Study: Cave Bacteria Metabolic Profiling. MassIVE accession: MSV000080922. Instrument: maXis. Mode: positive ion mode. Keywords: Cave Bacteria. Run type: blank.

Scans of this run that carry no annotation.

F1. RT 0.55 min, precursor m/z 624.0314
[622.029]=100
[540.005]=10
[477.988]=4
[558.015]=4
[455.986]=3
[393.969]=2
[475.993]=2
[624.033]=2

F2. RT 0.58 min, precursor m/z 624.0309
[622.029]=100
[540.004]=10
[477.988]=4
[558.014]=3
[475.992]=3
[393.969]=3
[455.986]=2
[624.032]=2

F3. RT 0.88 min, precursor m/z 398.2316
[115.959]=100
[247.929]=24
[129.998]=22
[133.131]=21
[309.946]=20
[133.970]=20
[295.964]=19
[113.963]=18
[333.945]=14
[263.031]=14
[355.952]=14
[254.926]=13
[163.007]=13
[327.158]=13

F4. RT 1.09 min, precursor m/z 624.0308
[622.029]=100
[540.005]=12
[477.987]=5
[558.015]=4
[475.992]=3
[393.969]=3
[455.985]=2

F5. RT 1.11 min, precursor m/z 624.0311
[622.029]=100
[540.004]=12
[477.987]=5
[558.013]=4
[475.991]=3
[393.970]=2
[455.986]=2
[624.031]=2
[413.975]=2

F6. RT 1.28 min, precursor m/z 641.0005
[602.020]=100
[285.027]=47
[293.144]=44
[187.110]=41
[462.076]=40
[358.928]=39
[370.085]=38
[198.119]=37
[476.653]=37
[635.972]=37
[358.187]=36
[394.469]=36
[416.096]=36
[543.999]=35

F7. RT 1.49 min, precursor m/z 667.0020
[622.028]=100
[186.122]=12
[624.033]=11
[120.082]=10
[353.093]=10
[233.161]=9
[213.138]=9
[622.111]=9
[238.794]=8
[516.714]=8
[420.185]=8
[110.073]=8
[147.074]=8
[213.071]=8

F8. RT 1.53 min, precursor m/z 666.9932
[622.024]=100
[623.035]=14
[540.007]=14
[126.062]=13
[138.054]=12
[128.092]=12
[215.135]=12
[500.176]=12
[456.174]=12
[534.022]=11
[151.083]=11
[281.184]=11
[185.139]=11
[342.079]=11

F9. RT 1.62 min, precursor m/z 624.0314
[622.029]=100
[540.004]=12
[477.988]=5
[558.014]=4
[475.991]=4
[393.968]=3
[455.987]=3
[624.031]=2

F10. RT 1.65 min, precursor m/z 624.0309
[622.029]=100
[540.005]=13
[477.988]=5
[558.014]=4
[393.970]=3
[455.986]=3
[475.993]=2
[624.031]=2

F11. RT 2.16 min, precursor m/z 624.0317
[622.029]=100
[540.005]=11
[477.988]=4
[558.014]=4
[393.969]=3
[475.992]=3
[455.986]=2
[413.976]=2

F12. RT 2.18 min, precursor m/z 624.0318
[622.029]=100
[540.005]=12
[477.989]=5
[558.015]=4
[393.969]=3
[455.986]=3
[475.993]=3
[624.032]=2

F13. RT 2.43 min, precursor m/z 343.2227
[343.222]=100
[341.208]=27
[131.079]=15
[307.927]=13
[268.156]=13
[257.159]=11
[254.140]=11
[279.148]=10
[257.188]=10
[340.193]=10
[238.168]=10
[144.090]=10
[156.864]=9
[159.080]=9

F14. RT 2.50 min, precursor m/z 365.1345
[365.132]=100
[183.188]=18
[105.031]=15
[349.318]=15
[327.223]=14
[95.083]=13
[173.144]=12
[317.179]=11
[107.089]=11
[243.120]=11
[245.117]=11
[174.037]=10
[325.218]=10
[117.072]=10

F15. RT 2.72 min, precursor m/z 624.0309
[622.029]=100
[540.004]=11
[477.988]=5
[558.014]=4
[475.992]=3
[393.969]=3
[624.032]=3
[455.986]=2

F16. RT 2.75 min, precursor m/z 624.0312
[622.029]=100
[540.005]=12
[477.988]=5
[558.016]=4
[393.969]=3
[475.991]=3
[455.985]=3
[413.974]=2
[624.033]=2

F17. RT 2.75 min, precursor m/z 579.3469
[579.348]=100
[301.134]=33
[576.419]=16
[277.156]=13
[337.232]=12
[307.212]=12
[218.922]=11
[227.093]=11
[247.210]=11
[327.230]=11
[265.112]=11
[418.338]=11
[310.860]=11
[328.234]=11

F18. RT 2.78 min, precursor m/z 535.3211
[535.321]=100
[532.383]=25
[233.124]=13
[269.274]=13
[279.902]=13
[327.232]=13
[389.248]=13
[170.054]=12
[211.134]=12
[125.082]=12
[241.048]=11
[302.299]=11
[293.206]=11
[254.875]=10

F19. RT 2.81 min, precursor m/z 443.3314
[443.336]=100
[327.233]=20
[353.190]=15
[95.102]=15
[137.098]=14
[143.090]=12
[118.089]=12
[175.069]=12
[105.068]=11
[111.077]=11
[264.087]=11
[330.243]=11
[147.120]=10
[175.088]=10

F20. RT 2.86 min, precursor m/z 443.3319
[443.332]=100
[273.143]=19
[95.048]=17
[333.171]=16
[163.076]=13
[118.130]=12
[195.081]=12
[441.360]=11
[398.142]=11
[365.108]=10
[256.079]=10
[399.281]=10
[131.090]=10
[408.151]=10

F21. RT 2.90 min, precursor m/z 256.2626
[256.262]=100
[102.089]=25
[103.094]=18
[166.083]=17
[173.163]=17
[116.108]=15
[120.091]=15
[91.051]=14
[213.149]=14
[113.093]=13
[144.143]=13
[114.088]=13
[117.069]=13
[93.068]=13

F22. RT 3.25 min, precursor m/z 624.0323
[622.029]=100
[540.005]=15
[477.988]=6
[558.015]=5
[393.969]=4
[475.993]=3
[455.987]=3
[624.031]=2
[541.006]=2

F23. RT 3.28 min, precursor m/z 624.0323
[622.029]=100
[540.005]=14
[477.989]=6
[558.014]=5
[393.970]=4
[455.987]=4
[475.993]=4
[624.032]=3
[541.005]=2
[413.975]=2
[415.972]=2
[331.952]=2

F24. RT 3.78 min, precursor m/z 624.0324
[622.029]=100
[540.005]=14
[477.987]=5
[558.016]=5
[393.971]=4
[475.993]=3
[455.986]=3
[415.971]=3
[624.034]=2
[331.953]=2
[413.975]=2
[541.007]=2

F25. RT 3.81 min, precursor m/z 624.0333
[622.029]=100
[540.005]=11
[477.987]=5
[558.015]=4
[393.970]=4
[475.992]=3
[455.986]=3
[413.974]=3
[624.031]=2
[331.954]=2
[415.971]=2

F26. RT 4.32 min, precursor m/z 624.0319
[622.029]=100
[540.004]=11
[477.988]=5
[558.015]=4
[393.970]=4
[475.993]=3
[624.033]=3
[455.986]=2
[413.976]=2

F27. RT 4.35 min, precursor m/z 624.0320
[622.029]=100
[540.004]=12
[477.987]=4
[558.015]=3
[393.970]=3
[475.990]=3
[455.986]=2

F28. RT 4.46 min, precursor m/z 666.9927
[622.024]=100
[623.020]=26
[120.081]=22
[181.097]=18
[267.311]=17
[413.989]=15
[539.999]=15
[183.078]=15
[216.090]=14
[380.172]=14
[569.925]=14
[153.130]=14
[436.156]=14
[502.220]=14

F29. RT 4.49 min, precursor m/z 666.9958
[622.026]=100
[623.037]=29
[602.023]=19
[540.010]=12
[520.004]=11
[558.007]=10
[213.091]=9
[551.680]=9
[283.352]=8
[249.123]=8
[327.097]=8
[121.071]=8
[341.091]=8
[233.158]=8

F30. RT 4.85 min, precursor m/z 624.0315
[622.029]=100
[540.004]=11
[477.986]=5
[558.014]=4
[393.969]=3
[475.992]=3
[455.986]=3
[413.975]=2
